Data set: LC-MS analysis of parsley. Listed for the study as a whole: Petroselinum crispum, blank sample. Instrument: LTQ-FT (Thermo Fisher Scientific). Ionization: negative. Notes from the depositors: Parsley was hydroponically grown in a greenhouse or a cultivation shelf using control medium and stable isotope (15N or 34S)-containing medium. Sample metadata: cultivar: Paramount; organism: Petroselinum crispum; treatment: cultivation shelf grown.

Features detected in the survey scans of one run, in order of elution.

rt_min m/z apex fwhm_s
48.97 679.1776 2.5e4 47
49.01 690.9692 3.9e4 34
49.01 789.6754 3.0e4 30
49.01 713.3960 2.2e4 13
49.04 1355.5740 7.1e4 11
49.04 693.2766 3.1e4 10
49.04 921.2835 2.2e4 28
49.04 1199.4784 2.1e4 16
49.08 565.3232 5.3e4 14
49.08 1327.4348 2.4e4 14
49.08 577.2139 2.3e4 18
49.11 596.2139 7.0e4 18
49.11 1123.4990 3.4e4 12
49.11 552.7746 3.4e4 21
49.15 455.2133 1.1e5 14
49.15 873.3400 9.8e4 10
49.15 1125.3683 9.4e4 16
49.15 1089.3688 5.6e4 12
49.15 614.1950 4.6e4 33
49.15 837.3403 3.7e4 12
49.15 593.1514 3.4e4 18
49.15 409.2074 2.9e4 12
49.15 1059.3582 2.2e4 10
49.15 1320.3635 2.1e4 16
49.18 1413.4327 5.4e4 8
49.18 445.2079 4.7e4 12
49.18 939.2779 2.6e4 14
49.18 1388.3106 2.5e4 12
49.21 1191.3064 4.9e4 14
49.21 512.1491 4.9e4 22
49.21 1095.3587 4.2e4 14
49.21 511.2398 3.9e4 22
49.21 552.7809 3.5e4 20
49.21 1047.2277 3.2e4 16
49.21 1372.3031 2.2e4 12
49.21 1243.3029 2.1e4 18
49.24 1163.2766 9.0e4 12
49.24 1133.2653 3.8e4 16
49.24 885.3397 2.5e4 10
49.24 1181.3596 2.1e4 12
